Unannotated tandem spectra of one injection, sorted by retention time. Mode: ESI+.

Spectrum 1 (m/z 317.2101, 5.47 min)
m/z	93.0680	121.0990	123.1154	125.0962	133.0997	152.1118	159.0804	189.1142	215.1466	224.1537	229.1557	229.1923	258.9291	274.2241
RA	0.549	0.937	0.402	0.047	0.946	0.324	0.698	0.745	1.000	0.280	0.414	0.595	0.790	0.391

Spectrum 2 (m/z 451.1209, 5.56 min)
m/z	89.0618	97.0649	98.9601	106.9492	239.0878	306.0935	331.1695	331.3500	433.1630
RA	0.226	0.313	0.447	0.484	0.115	0.970	1.000	0.200	0.863

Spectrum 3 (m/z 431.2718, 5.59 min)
m/z	89.0584	133.0856	177.1125	190.0801	271.2220	301.1844	351.1648	415.2541
RA	1.000	0.970	0.315	0.338	0.084	0.166	0.037	0.338

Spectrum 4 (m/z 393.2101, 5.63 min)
m/z	109.0730	180.0776	195.1241	278.1731	282.7778	290.2523	311.1642	349.7731	375.2926	376.2589	393.2083
RA	0.152	0.141	0.114	0.087	0.205	0.045	0.058	0.145	0.069	0.052	1.000

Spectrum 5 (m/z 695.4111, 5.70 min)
m/z	89.0586	111.0418	120.0801	133.0995	144.0037	167.0683	183.0624	221.1360	254.0749	301.1718	357.2042	371.2191	417.2229	418.2296	441.3172	443.2464	444.2334	456.2384	467.3507	695.4153
RA	0.173	0.091	0.695	0.453	0.440	0.188	0.200	0.049	0.177	1.000	0.581	0.140	0.361	0.097	0.038	0.333	0.236	0.095	0.134	0.088

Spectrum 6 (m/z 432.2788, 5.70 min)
m/z	89.0589	133.0849	134.0910	177.1108	219.1252	278.9384	305.2428	321.2350	377.2299	415.2608
RA	0.899	1.000	0.236	0.453	0.129	0.206	0.300	0.076	0.050	0.112

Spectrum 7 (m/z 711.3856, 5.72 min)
m/z	103.0364	577.1843	614.5331	639.3024	646.2222	711.3847
RA	0.125	0.017	0.051	0.044	0.025	1.000

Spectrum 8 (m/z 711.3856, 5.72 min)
m/z	97.1043	103.0375	389.1899	474.9986	614.3511	655.3317	695.4896
RA	0.070	1.000	0.157	0.116	0.041	0.312	0.200

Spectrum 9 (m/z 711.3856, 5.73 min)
m/z	146.0737	171.1359	415.2504	575.2811	632.3068	711.3882
RA	0.095	0.180	0.061	0.164	0.184	1.000

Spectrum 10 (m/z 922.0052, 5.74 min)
m/z	283.0171	507.1477	882.1095	922.0029
RA	0.107	0.080	0.010	1.000

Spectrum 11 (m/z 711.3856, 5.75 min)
m/z	488.0225	502.8221	645.1464	675.4147	711.3835
RA	0.152	0.234	0.122	0.438	1.000

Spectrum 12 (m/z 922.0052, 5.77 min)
m/z	566.9482	922.0075
RA	0.152	1.000

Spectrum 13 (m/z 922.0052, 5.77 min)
m/z	93.0139	96.0130	100.1101	125.9895	175.9837	177.9916	217.0969	229.9238	238.9527	342.9111	453.9444	545.9557	563.9702	565.9549	676.8557	676.9830	677.9697	678.5021	678.9607	790.9982	804.5858	922.0099
RA	0.703	0.618	0.371	0.323	0.254	0.052	0.243	0.069	0.116	0.329	0.319	0.098	0.381	0.319	0.098	0.091	0.277	0.098	0.163	0.329	0.074	1.000

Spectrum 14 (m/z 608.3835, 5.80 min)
m/z	85.0999	86.0671	89.0583	133.0833	134.0867	166.0928	177.1109	223.1923	244.1069	354.2210	384.2351	384.2957	591.5862	592.3557	608.3886
RA	0.724	0.155	0.423	0.274	0.569	0.616	0.559	0.146	1.000	0.508	0.649	0.046	0.099	0.243	0.493

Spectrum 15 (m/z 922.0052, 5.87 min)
m/z	197.1296	207.9175	739.7775	777.3992	779.5571	922.0077
RA	0.114	0.118	0.160	0.313	0.179	1.000

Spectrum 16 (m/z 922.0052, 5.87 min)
m/z	514.8277	619.3487	633.3514	663.7238	678.9465	865.8785	922.0073
RA	0.143	0.042	0.163	0.067	0.071	0.054	1.000

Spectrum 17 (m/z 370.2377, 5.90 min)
m/z	73.0447	129.0695	154.0852	199.1105	225.1644	251.8374	266.9975
RA	1.000	0.240	0.300	0.284	0.083	0.055	0.232

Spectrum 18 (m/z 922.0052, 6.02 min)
m/z	215.2182	369.1543	389.9300	922.0038
RA	0.034	0.052	0.164	1.000

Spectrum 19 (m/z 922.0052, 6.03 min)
m/z	87.0402	101.1133	175.9875	231.9149	284.0170	321.9303	339.2737	543.9521	563.9569	565.9640	626.7911	677.9679	789.9836	909.1716	922.0089
RA	0.148	0.504	0.124	0.392	0.201	0.243	0.375	0.127	0.152	0.143	0.065	0.139	0.512	0.592	1.000

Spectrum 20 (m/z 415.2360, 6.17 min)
m/z	54.9854	56.9656	68.9191	71.0638	71.0887	88.9513	91.0530	107.0830	109.0302	110.9756	111.0497	112.9890	123.0498	125.0629	135.0486	165.0932	195.0662	208.1147	295.1932
RA	0.674	0.626	0.025	0.082	0.051	0.071	0.765	0.688	0.744	0.058	1.000	0.859	0.276	0.827	0.585	0.697	0.175	0.595	0.130

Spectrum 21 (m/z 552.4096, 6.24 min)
m/z	57.0700	79.0535	141.1140	171.1368	172.1397	245.0638	305.1511	473.1996
RA	0.241	0.022	0.040	1.000	0.118	0.035	0.040	0.021

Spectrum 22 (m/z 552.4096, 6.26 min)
m/z	57.0689	171.1366	172.1411	212.2318	214.2656
RA	0.285	1.000	0.165	0.055	0.030

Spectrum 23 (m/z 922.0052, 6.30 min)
m/z	224.0662	229.9224	242.0460	790.0020	919.8214	922.0092
RA	0.183	0.070	0.087	0.070	0.094	1.000

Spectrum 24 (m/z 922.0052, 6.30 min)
m/z	69.0711	97.0653	274.2920	283.0140	638.8370	665.5211	677.9741	789.9920	807.9999	811.7084	922.0062
RA	0.164	0.167	0.030	0.242	0.037	0.057	0.150	0.198	0.015	0.060	1.000

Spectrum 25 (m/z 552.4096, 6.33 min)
m/z	57.0692	89.0586	155.0860	163.0948	171.1366	172.1412	217.9650	326.9891	331.2111	381.2642	473.1886	499.2317
RA	0.112	0.075	0.048	0.083	1.000	0.131	0.075	0.024	0.129	0.049	0.089	0.060

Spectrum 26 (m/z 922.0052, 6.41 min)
m/z	151.1572	284.2521	718.4700	833.4440	857.3533	922.0088
RA	0.010	0.027	0.103	0.024	0.037	1.000

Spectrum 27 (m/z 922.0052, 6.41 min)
m/z	69.0709	118.0854	250.0041	294.1991	359.2401	371.9521	523.9526	545.9496	556.2273	593.9744	677.9749	702.3624	789.9907	790.6592	883.3611	905.1252	922.0095
RA	0.708	0.140	0.510	0.369	0.097	0.051	0.413	0.678	0.176	0.200	0.278	0.331	1.000	0.130	0.134	0.134	0.436

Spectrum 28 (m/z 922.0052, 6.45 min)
m/z	270.2770	805.3450	832.7931	922.0081
RA	0.166	0.046	0.089	1.000

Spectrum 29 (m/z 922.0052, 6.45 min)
m/z	453.9625	638.5209	789.9897	922.0085
RA	0.062	0.015	0.045	1.000

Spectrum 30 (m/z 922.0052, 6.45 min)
m/z	51.0033	72.0806	90.9774	167.9359	297.0769	320.9158	321.9248	364.9150	433.9389	453.9429	565.9641	566.9654	581.0101	657.9764	677.9695	735.3692	789.9823	792.9966	922.0061
RA	0.213	0.113	0.075	0.328	0.084	0.430	0.477	0.323	0.456	0.126	0.172	0.199	0.176	0.037	0.353	0.233	0.305	0.071	1.000

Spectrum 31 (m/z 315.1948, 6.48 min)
m/z	109.1039	120.0797	139.1111	149.0935	149.1771	161.0910	162.0972	162.1242	187.1072	187.1970	188.1162	211.1442	215.1466	227.1454	227.1762	229.1561	230.1616	244.2099	269.1887	271.2027	299.1988
RA	0.333	0.507	0.213	0.168	0.108	0.345	0.768	0.051	0.390	0.027	0.144	0.541	0.187	0.047	0.102	0.137	0.139	0.192	0.753	0.144	1.000

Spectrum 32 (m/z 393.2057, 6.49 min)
m/z	255.1231	302.0690	304.2452	304.8780	348.2557	393.2095
RA	0.053	0.195	0.196	0.074	0.057	1.000

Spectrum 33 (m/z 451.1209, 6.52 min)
m/z	57.0694	71.0861	133.0835	175.0948	243.0307	415.2086	451.1219
RA	0.154	0.226	0.289	0.196	0.314	0.121	1.000

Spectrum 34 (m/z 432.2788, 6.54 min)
m/z	89.0590	133.0870	135.8597	177.1119	335.2160	415.2569
RA	0.493	0.980	0.054	1.000	0.274	0.187

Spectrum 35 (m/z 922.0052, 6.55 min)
m/z	826.4028	828.9143	866.4333	922.0031
RA	0.065	0.082	0.038	1.000

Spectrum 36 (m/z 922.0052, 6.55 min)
m/z	86.0939	120.0811	131.0730	257.0568	657.9630	717.5641	922.0106
RA	0.214	0.191	0.048	0.092	0.198	0.102	1.000

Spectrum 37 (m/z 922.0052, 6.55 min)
m/z	238.9581	256.9012	288.0014	299.9262	348.9674	563.9730	565.1961	565.9640	566.9566	677.9702	789.9880	922.0052
RA	0.085	0.093	0.028	0.110	0.111	0.152	0.072	0.150	0.086	1.000	0.211	0.523

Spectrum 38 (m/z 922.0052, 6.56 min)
m/z	73.0831	220.1323	922.0079
RA	0.044	0.193	1.000

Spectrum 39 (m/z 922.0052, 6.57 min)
m/z	89.0586	199.1448	320.9141	321.9232	331.9680	394.0391	403.9487	409.7446	453.9541	454.9256	471.9657	564.9761	642.2235	649.0485	657.9692	658.9695	677.9630	678.9728	679.2083	789.9929	791.0035	922.0099
RA	0.351	0.105	0.271	0.097	0.281	0.068	0.145	0.091	0.343	0.251	0.213	0.381	0.372	0.084	0.337	0.315	0.235	0.062	0.102	0.790	0.191	1.000

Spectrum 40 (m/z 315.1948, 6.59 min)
m/z	131.0833	149.0964	149.1176	173.0955	187.1123	197.1284	199.1104	253.1952	269.1937	269.2166	271.2020	289.1761
RA	0.337	0.582	0.044	0.391	0.587	0.142	0.595	0.415	0.280	0.098	1.000	0.172

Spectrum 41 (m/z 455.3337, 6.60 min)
m/z	85.0285	89.0486	177.1102	189.0757	205.0698	242.8875	354.9713	359.3120	455.3344
RA	0.051	0.224	0.088	0.021	0.037	0.062	0.013	0.084	1.000

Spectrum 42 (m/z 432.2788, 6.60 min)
m/z	89.0597	127.0715	133.0878	151.0604	177.1113	321.1407	386.8047
RA	0.571	0.129	0.382	0.435	1.000	0.236	0.135

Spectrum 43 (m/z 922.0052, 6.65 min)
m/z	86.0964	177.1118	222.9791	236.0536	321.9254	362.2698	453.9441	468.8762	509.2998	566.9495	677.9666	693.2727	724.8219	902.1519	922.0052
RA	0.365	0.058	0.119	0.188	0.214	0.131	0.089	0.217	0.074	0.122	0.176	0.238	0.190	0.047	1.000

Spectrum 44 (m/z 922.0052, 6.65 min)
m/z	111.1161	175.9833	184.0726	283.0221	321.9293	331.9702	380.1315	431.1949	505.9398	528.3026	540.2466	543.9457	565.9483	566.9328	566.9653	658.9660	675.9799	677.9818	678.9780	789.9776	903.5109	922.0143
RA	0.233	0.088	0.149	0.039	0.089	0.274	0.195	0.400	0.320	0.075	0.274	0.392	0.368	0.048	0.200	0.225	0.295	0.369	0.149	0.452	0.148	1.000

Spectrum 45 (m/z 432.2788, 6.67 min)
m/z	89.0590	133.0838	133.1354	134.0891	146.9792	265.1666	322.9409	327.2008	355.1497	386.8006	417.2469
RA	1.000	0.385	0.066	0.465	0.203	0.029	0.365	0.048	0.086	0.277	0.064

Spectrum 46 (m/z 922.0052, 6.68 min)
m/z	184.0725	238.9104	340.1270	362.9210	414.1610	433.9320	554.0043	591.3919	657.9678	677.9700	742.5618	789.9804	791.9927	846.4077	920.1727	922.0108
RA	0.284	0.283	0.138	0.212	0.204	0.158	0.199	0.123	0.077	0.403	0.152	0.859	0.122	0.095	0.021	1.000

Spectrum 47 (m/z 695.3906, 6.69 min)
m/z	133.0850	247.1500	265.1614	279.1452	305.8672	422.2425	441.2658	505.3105	562.8604	635.3812	679.4082	692.1096	695.3893
RA	0.037	0.059	0.130	0.031	0.028	0.054	0.016	0.024	0.011	0.019	0.022	0.019	1.000

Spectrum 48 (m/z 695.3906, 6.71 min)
m/z	59.0497	89.0594	89.4130	189.0544
RA	0.770	1.000	0.025	0.485

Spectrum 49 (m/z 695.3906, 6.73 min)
m/z	145.1199	177.1110	184.0728	222.1403	441.2677	575.4954	679.4062	688.9758	695.3900
RA	0.022	0.065	0.014	0.006	0.006	0.008	0.027	0.027	1.000

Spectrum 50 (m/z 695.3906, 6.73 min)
m/z	87.0430	87.0674	89.0583	113.0577	129.0535	133.0833	155.0828	211.1895	496.9613	695.3880
RA	0.349	0.018	0.315	0.518	0.356	0.100	0.352	0.053	0.152	1.000

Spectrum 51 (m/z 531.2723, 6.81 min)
m/z	117.0683	119.0852	120.0892	133.0643	145.0979	235.1478	243.0968	307.1137	531.2751
RA	0.029	1.000	0.127	0.142	0.039	0.041	0.029	0.051	0.049

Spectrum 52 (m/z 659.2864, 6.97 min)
m/z	57.0703	85.0770	89.0586	177.0923	239.1357	295.1634	375.2665	391.1756	422.3476	530.4086	659.2841
RA	0.127	0.047	0.078	0.066	0.016	0.022	0.025	0.025	0.008	0.090	1.000

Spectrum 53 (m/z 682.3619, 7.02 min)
m/z	111.9699	525.1714	581.2391	582.2450	582.5183	607.5591	637.3035	638.3056	639.2528	639.3026	640.3231	674.9596	682.3614
RA	0.047	0.077	0.220	0.042	0.019	0.080	0.862	0.559	0.059	0.032	0.029	0.050	1.000

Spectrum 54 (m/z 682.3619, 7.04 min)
m/z	95.0291	150.1336	159.0790	223.1357	225.1642	262.1415	269.2241	337.0242	365.0926	385.3007	393.0824	394.0851	469.1196	510.4840	525.1759	526.1788	527.1843	575.2628	581.2421	582.2426	637.3062	638.3053
RA	0.355	0.364	0.108	0.103	0.157	0.275	0.102	0.797	0.055	0.306	0.483	0.195	0.075	0.055	0.607	0.261	0.093	0.120	1.000	0.515	0.335	0.233

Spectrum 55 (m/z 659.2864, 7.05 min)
m/z	184.0728	201.0856	315.1821	375.2563	394.2372	403.2925	613.4556	659.2868
RA	0.101	0.031	0.080	0.066	0.017	0.021	0.078	1.000

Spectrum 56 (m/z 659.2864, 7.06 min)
m/z	101.0705	181.1048	235.0477	391.1642	403.2987	500.9191	659.2853
RA	0.078	0.064	0.049	0.125	0.020	0.039	1.000

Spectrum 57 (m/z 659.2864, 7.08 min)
m/z	73.0287	109.0992	133.0871	175.1303	229.2183	341.1813	457.7836	491.2216	521.4005	527.3157	659.2855
RA	0.061	0.045	0.030	0.021	0.007	0.021	0.018	0.009	0.023	0.007	1.000

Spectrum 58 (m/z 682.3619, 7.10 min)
m/z	86.0980	109.0639	134.0877	147.1153	151.0134	181.1016	242.0318	337.0186	337.0457	393.0857	395.1018	399.2897	446.1993	470.1152	526.1801	605.2740	667.5670
RA	0.402	0.342	0.459	0.609	0.389	0.445	0.652	1.000	0.043	0.472	0.105	0.204	0.263	0.450	0.249	0.598	0.163

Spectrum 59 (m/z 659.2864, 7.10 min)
m/z	117.0534	133.0862	512.3621	587.2477	659.2867
RA	0.017	0.031	0.024	0.018	1.000

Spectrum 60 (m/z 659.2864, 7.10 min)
m/z	89.0586	115.0771	134.0863	168.1088	330.2945	390.2848	403.2924	585.2646	659.2821
RA	0.716	0.042	0.225	0.138	0.034	0.081	0.130	0.060	1.000

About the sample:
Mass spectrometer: 6545 Q-TOF LC/MS
Sample: method: Agilent 6545 Q-TOF LC/MS; run type: blank
Dataset: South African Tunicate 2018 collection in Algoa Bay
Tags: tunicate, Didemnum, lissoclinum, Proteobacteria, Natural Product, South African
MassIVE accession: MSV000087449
